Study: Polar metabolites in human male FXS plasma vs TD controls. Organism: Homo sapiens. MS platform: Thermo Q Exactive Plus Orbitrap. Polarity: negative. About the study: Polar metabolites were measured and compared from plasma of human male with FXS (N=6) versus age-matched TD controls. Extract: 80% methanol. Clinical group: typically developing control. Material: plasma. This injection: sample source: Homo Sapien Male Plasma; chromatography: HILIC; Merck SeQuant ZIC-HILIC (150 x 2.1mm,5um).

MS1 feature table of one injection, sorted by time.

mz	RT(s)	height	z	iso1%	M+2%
175.062	458	4.8e5	-	-	-
93.008	458	4.4e5	-	-	-
150.066	458	4.3e5	-	-	-
216.780	458	3.8e5	-	-	-
214.783	458	3.6e5	-	-	-
162.066	458	3.3e5	-	-	-
172.062	458	3.2e5	-	-	-
177.077	458	3.1e5	-	-	-
160.051	458	3.0e5	-	-	-
198.078	458	2.8e5	-	-	-
144.056	458	2.6e5	-	-	-
214.073	458	2.6e5	-	-	-
184.062	458	2.3e5	-	-	-
133.040	458	2.1e5	-	-	-
212.785	458	2.1e5	-	-	-
213.089	458	2.0e5	-	-	-
218.778	458	2.0e5	-	-	-
185.082	458	1.9e5	-	-	-
183.067	458	1.8e5	-	-	-
190.073	458	1.7e5	-	-	-
215.041	458	1.6e5	-	-	-
161.082	458	1.4e5	-	-	-
150.030	458	1.4e5	-	-	-
199.061	458	1.3e5	-	-	-
212.094	458	1.1e5	-	-	-
170.046	458	1.1e5	-	-	-
145.013	458	1.1e5	-	-	-
144.066	458	1.1e5	-	-	-
103.002	458	1.0e5	-	-	-
255.047	458	1.0e5	-	-	-
84.942	458	1.0e5	-	-	-
154.050	458	8.2e4	-	-	-
175.827	459	4.3e5	-	-	-
170.825	459	2.0e5	-	-	-
148.014	459	1.3e5	-	-	-
230.104	459	1.2e5	-	-	-
170.826	459	1.1e5	-	-	-
103.998	459	7.3e4	-	-	-
117.055	459	7.2e4	-	-	-
215.134	459	6.6e4	-	-	-
294.992	460	5.1e5	-	-	-
215.022	461	2.8e5	-	-	-
178.822	461	2.2e5	-	-	-
146.024	461	7.4e4	-	-	-
297.990	461	6.5e4	-	-	-
255.822	461	3.9e5	-	-	-
257.819	461	3.7e5	-	-	-
259.816	461	1.1e5	-	-	-
296.988	464	2.8e5	-	-	-
275.000	464	2.2e5	-	-	-
94.976	464	1.6e5	-	-	-
370.987	464	8.6e4	-	-	-
276.997	464	7.1e4	-	-	-
239.023	464	2.0e5	-	-	-
91.029	465	5.6e5	-	-	-
308.099	465	2.4e5	-	-	-
253.915	465	2.0e5	-	-	-
251.918	465	1.4e5	-	-	-
255.913	465	1.3e5	-	-	-
74.992	465	1.1e5	-	-	-
251.953	465	1.1e5	-	-	-
194.939	465	7.8e4	-	-	-
78.973	465	7.8e4	-	-	-
109.028	465	7.5e4	-	-	-
257.910	465	6.5e4	-	-	-
253.949	465	8.3e4	-	-	-
93.033	467	5.9e5	-	-	-
217.036	467	3.5e5	-	-	-
103.002	467	1.1e5	-	-	-
289.926	467	7.6e4	-	-	-
233.043	467	7.0e4	-	-	-
291.924	467	6.8e4	-	-	-
205.071	468	2.5e5	-	-	-
295.102	468	1.2e5	-	-	-
123.901	468	9.8e4	-	-	-
212.020	468	9.2e4	-	-	-
157.086	468	8.9e4	-	-	-
302.128	468	6.9e4	-	-	-
91.029	469	7.1e5	-	-	-
122.063	469	3.2e5	-	-	-
94.976	469	2.0e5	-	-	-
292.016	469	9.1e4	-	-	-
94.950	469	8.3e4	-	-	-
331.114	471	6.2e5	1	12	2
137.035	471	6.0e5	-	-	-
133.051	471	5.7e5	-	-	-
176.043	471	4.6e5	-	-	-
328.028	471	2.0e5	-	-	-
139.050	471	1.6e5	-	-	-
212.094	471	1.5e5	-	-	-
166.061	471	1.3e5	-	-	-
72.008	471	1.2e5	-	-	-
148.062	471	1.1e5	-	-	-
199.061	471	1.0e5	-	-	-
120.019	471	9.9e4	-	-	-
136.039	471	8.5e4	-	-	-
246.099	471	7.8e4	-	-	-
180.077	471	6.9e4	-	-	-
350.009	471	6.4e4	-	-	-
406.005	472	1.2e5	1	21	-
132.037	472	1.1e5	-	-	-
376.082	472	9.6e4	-	-	-
155.058	474	5.3e5	-	-	-
196.072	474	3.8e5	-	-	-
139.983	474	2.2e5	-	-	-
316.115	474	1.9e5	-	-	-
164.082	474	1.7e5	-	-	-
153.030	474	1.4e5	-	-	-
394.092	474	9.2e4	1	27	-
199.073	474	7.0e4	-	-	-
258.047	474	6.5e4	-	-	-
335.129	474	9.6e4	1	14	-
353.089	474	8.6e4	-	-	-
110.071	475	5.1e5	-	-	-
239.140	475	2.0e5	-	-	-
108.055	475	1.9e5	-	-	-
146.024	475	9.6e4	-	-	-
372.151	475	7.2e4	-	-	-
473.240	475	6.7e4	-	-	-
154.055	477	2.8e5	-	-	-
173.957	477	2.8e5	-	-	-
229.083	477	2.6e5	-	-	-
174.954	477	2.0e5	-	-	-
310.126	477	1.1e5	-	-	-
236.105	477	8.5e4	-	-	-
238.083	477	7.2e4	-	-	-
154.000	477	6.9e4	-	-	-
152.038	477	6.5e4	-	-	-
268.083	477	6.4e4	-	-	-
258.062	477	6.7e4	-	-	-
136.051	478	6.9e5	-	-	-
133.051	478	5.5e5	-	-	-
81.044	478	4.9e5	-	-	-
119.024	478	2.9e5	-	-	-
116.024	478	2.1e5	-	-	-
134.071	478	2.0e5	-	-	-
171.005	478	1.6e5	-	-	-
138.066	478	1.5e5	-	-	-
158.035	478	1.4e5	-	-	-
200.093	478	1.4e5	-	-	-
119.060	478	1.3e5	-	-	-
211.073	478	1.2e5	-	-	-
162.077	478	1.2e5	-	-	-
156.056	478	1.2e5	-	-	-
158.071	478	1.1e5	-	-	-
193.035	478	1.1e5	-	-	-
86.032	478	1.1e5	-	-	-
182.056	478	1.0e5	-	-	-
126.027	478	1.0e5	-	-	-
203.056	478	9.7e4	-	-	-
178.071	478	9.3e4	-	-	-
167.057	478	9.0e4	-	-	-
180.041	478	8.9e4	-	-	-
140.034	478	8.5e4	-	-	-
226.083	478	7.9e4	-	-	-
256.095	478	7.6e4	-	-	-
257.115	478	7.5e4	-	-	-
165.066	478	7.1e4	-	-	-
188.093	478	7.0e4	-	-	-
231.099	478	7.0e4	-	-	-
264.100	478	6.8e4	-	-	-
93.033	479	6.4e5	-	-	-
83.012	479	6.1e5	-	-	-
72.992	479	4.5e5	-	-	-
268.104	479	4.2e5	-	-	-
310.115	479	3.2e5	-	-	-
159.029	479	2.9e5	-	-	-
130.061	479	2.8e5	-	-	-
112.050	479	2.5e5	-	-	-
221.012	479	2.4e5	-	-	-
158.046	479	1.8e5	-	-	-
151.039	479	1.3e5	-	-	-
161.082	479	1.2e5	-	-	-
179.001	479	1.1e5	-	-	-
463.094	479	1.1e5	-	-	-
340.203	479	1.0e5	-	-	-
194.939	479	1.0e5	-	-	-
137.986	479	8.3e4	-	-	-
360.123	479	7.2e4	-	-	-
213.077	479	7.0e4	-	-	-
118.979	481	4.9e5	-	-	-
99.007	481	2.8e5	-	-	-
132.065	481	2.8e5	-	-	-
205.159	481	1.3e5	-	-	-
312.130	481	1.1e5	-	-	-
358.957	481	9.2e4	-	-	-
92.046	481	8.7e4	-	-	-
283.030	482	7.2e5	-	-	-
97.028	482	7.0e5	-	-	-
237.091	482	5.7e5	1	12	9
169.097	482	5.3e5	-	-	-
359.120	482	5.1e5	-	-	-
148.990	482	4.9e5	-	-	-
141.018	482	3.8e5	-	-	-
293.176	482	3.6e5	-	-	-
383.065	482	3.0e5	1	15	-
298.989	482	2.7e5	-	-	-
116.927	482	2.4e5	-	-	-
90.026	482	2.4e5	-	-	-
438.985	482	2.2e5	1	22	17
180.033	482	1.7e5	-	-	-
153.016	482	1.0e5	-	-	-
227.115	482	1.0e5	-	-	-
269.088	482	8.6e4	-	-	-
246.992	482	7.1e4	-	-	-
401.076	483	5.2e5	1	18	3
73.028	484	5.9e5	-	-	-
343.046	484	3.1e5	-	-	-
546.173	484	2.9e5	-	-	-
120.995	484	2.4e5	-	-	-
220.101	484	2.2e5	1	22	-
210.078	484	2.1e5	-	-	-
280.979	484	1.7e5	-	-	-
282.034	484	1.7e5	-	-	-
349.162	484	1.7e5	-	-	-
212.075	484	1.7e5	-	-	-
242.052	484	1.6e5	-	-	-
155.946	484	1.3e5	-	-	-
322.114	484	1.2e5	-	-	-
225.061	484	1.1e5	-	-	-
137.939	484	9.7e4	-	-	-
78.973	484	9.6e4	-	-	-
180.087	484	9.5e4	-	-	-
81.033	484	9.4e4	-	-	-
263.125	484	8.6e4	-	-	-
490.978	484	8.0e4	-	-	-
523.060	484	8.0e4	-	-	-
445.083	484	4.3e5	1	19	-
327.069	484	9.2e4	-	-	-
385.116	484	6.9e4	-	-	-
370.113	484	6.5e4	-	-	-
91.029	485	6.6e5	-	-	-
360.011	485	3.7e5	-	-	-
123.008	485	2.3e5	-	-	-
417.188	485	1.9e5	-	-	-
185.111	485	1.3e5	-	-	-
204.088	485	1.2e5	-	-	-
171.018	485	1.2e5	-	-	-
444.087	485	1.2e5	-	-	-
346.056	485	1.2e5	-	-	-
317.000	485	8.8e4	-	-	-
221.067	485	7.6e4	-	-	-
102.018	485	7.6e4	-	-	-
278.981	485	7.2e4	-	-	-
367.082	487	5.2e5	1	14	-
106.980	487	4.0e5	-	-	-
94.976	487	2.2e5	-	-	-
99.044	487	2.1e5	-	-	-
239.064	487	1.6e5	-	-	-
327.130	487	1.5e5	-	-	-
201.088	487	1.0e5	-	-	-
137.986	487	9.5e4	-	-	-
227.104	487	9.3e4	-	-	-
152.034	487	7.5e4	-	-	-
294.135	487	6.7e4	-	-	-
403.103	487	3.6e5	-	-	-
385.092	488	3.3e5	-	-	-
145.004	488	2.0e5	-	-	-
144.029	488	1.5e5	-	-	-
187.097	488	7.2e4	-	-	-
364.038	488	6.7e4	-	-	-
397.005	488	2.7e5	-	-	-
382.048	489	5.7e5	1	10	-
125.006	489	3.8e5	-	-	-
304.071	489	3.8e5	-	-	-
110.974	489	1.9e5	-	-	-
481.165	489	1.6e5	1	22	-
171.138	489	1.2e5	-	-	-
460.026	489	1.2e5	1	18	-
238.108	489	1.2e5	-	-	-
305.099	489	1.1e5	-	-	-
356.150	489	1.1e5	-	-	-
288.076	489	8.5e4	-	-	-
164.071	489	7.9e4	-	-	-
383.100	490	3.2e5	1	16	-
314.117	490	1.4e5	-	-	-
165.018	491	7.1e5	-	-	-
77.968	491	6.1e5	-	-	-
121.028	491	5.6e5	-	-	-
286.060	491	5.3e5	1	8	-
167.043	491	4.9e5	-	-	-
170.045	491	4.9e5	-	-	-
101.071	491	4.6e5	-	-	-
166.017	491	3.7e5	-	-	-
96.984	491	3.4e5	-	-	-
432.130	491	2.6e5	1	13	-
84.044	491	2.2e5	-	-	-
108.011	491	1.7e5	-	-	-
126.055	491	1.3e5	-	-	-
109.028	491	1.0e5	-	-	-
170.081	491	9.4e4	-	-	-
110.043	491	8.8e4	-	-	-
382.104	491	8.3e4	-	-	-
117.055	491	7.7e4	-	-	-
133.991	491	6.7e4	-	-	-
475.147	491	1.2e5	1	16	-
456.984	491	8.1e4	-	-	-
133.051	492	6.2e5	-	-	-
125.034	492	5.9e5	-	-	-
271.004	492	5.7e5	1	7	12
186.078	492	5.2e5	-	-	-
78.965	492	4.4e5	-	-	-
187.062	492	3.6e5	-	-	-
202.073	492	3.5e5	-	-	-
162.066	492	3.5e5	-	-	-
86.023	492	3.4e5	-	-	-
173.045	492	3.4e5	-	-	-
290.088	492	2.7e5	-	-	-
144.056	492	2.7e5	-	-	-
97.039	492	2.6e5	-	-	-
190.073	492	2.6e5	-	-	-
150.030	492	2.6e5	-	-	-
213.089	492	2.5e5	-	-	-
177.077	492	2.4e5	-	-	-
151.050	492	2.4e5	-	-	-
126.018	492	2.2e5	-	-	-
218.067	492	2.1e5	-	-	-
146.035	492	2.1e5	-	-	-
201.077	492	2.0e5	-	-	-
173.082	492	1.9e5	-	-	-
125.003	492	1.9e5	-	-	-
96.008	492	1.8e5	-	-	-
211.073	492	1.8e5	-	-	-
164.046	492	1.8e5	-	-	-
214.073	492	1.7e5	-	-	-
210.078	492	1.7e5	-	-	-
96.055	492	1.7e5	-	-	-
76.003	492	1.6e5	-	-	-
135.055	492	1.6e5	-	-	-
200.094	492	1.6e5	-	-	-
119.060	492	1.5e5	-	-	-
335.095	492	1.5e5	-	-	-
158.046	492	1.5e5	-	-	-
459.170	492	1.4e5	1	38	-
183.067	492	1.4e5	-	-	-
135.066	492	1.4e5	-	-	-
126.027	492	1.4e5	-	-	-
174.066	492	1.3e5	-	-	-
111.055	492	1.3e5	-	-	-
199.073	492	1.3e5	-	-	-
116.024	492	1.3e5	-	-	-
178.061	492	1.3e5	-	-	-
108.055	492	1.2e5	-	-	-
321.024	492	1.2e5	-	-	-
166.061	492	1.1e5	-	-	-
460.110	492	1.1e5	1	15	-
148.014	492	1.1e5	-	-	-
169.051	492	1.0e5	-	-	-
123.019	492	1.0e5	-	-	-
140.034	492	9.8e4	-	-	-
176.057	492	9.4e4	-	-	-
99.055	492	9.0e4	-	-	-
251.105	492	8.2e4	-	-	-
234.099	492	8.0e4	-	-	-
189.040	492	7.8e4	-	-	-
152.034	492	7.6e4	-	-	-
245.012	492	6.6e4	-	-	-
227.069	492	6.4e4	-	-	-
378.994	492	1.6e5	-	-	-
259.057	494	1.3e5	-	-	-
127.039	494	1.2e5	-	-	-
303.018	494	1.0e5	-	-	-
139.039	494	1.0e5	-	-	-
201.019	494	9.5e4	-	-	-
398.005	494	7.7e4	-	-	-
297.973	495	5.5e5	-	-	-
103.998	495	1.3e5	-	-	-
173.056	495	1.1e5	-	-	-
311.110	495	1.0e5	-	-	-
123.963	495	8.7e4	-	-	-
134.017	495	8.3e4	-	-	-
384.045	495	6.7e4	-	-	-
377.946	495	9.3e4	-	-	-
113.034	496	6.0e5	-	-	-
114.018	496	3.6e5	-	-	-
453.928	496	2.0e5	1	22	21
147.029	496	1.7e5	-	-	-
305.012	496	1.5e5	-	-	-
362.064	496	1.1e5	-	-	-
78.973	496	8.9e4	-	-	-
193.050	496	8.3e4	-	-	-
299.097	497	7.8e4	-	-	-
404.105	497	6.7e4	-	-	-
375.950	498	5.8e5	1	18	-
91.029	498	5.7e5	-	-	-
237.049	498	4.1e5	1	9	-
158.009	498	3.6e5	-	-	-
377.086	498	2.9e5	1	14	30
175.072	498	2.6e5	-	-	-
200.056	498	2.3e5	-	-	-
146.045	498	2.3e5	-	-	-
212.056	498	1.6e5	-	-	-
473.163	498	1.5e5	-	-	-
74.992	498	1.2e5	-	-	-
155.946	498	1.1e5	-	-	-
253.083	498	1.0e5	-	-	-
405.100	498	9.1e4	-	-	-
156.943	498	9.0e4	-	-	-
157.061	498	8.5e4	-	-	-
231.088	498	8.1e4	-	-	-
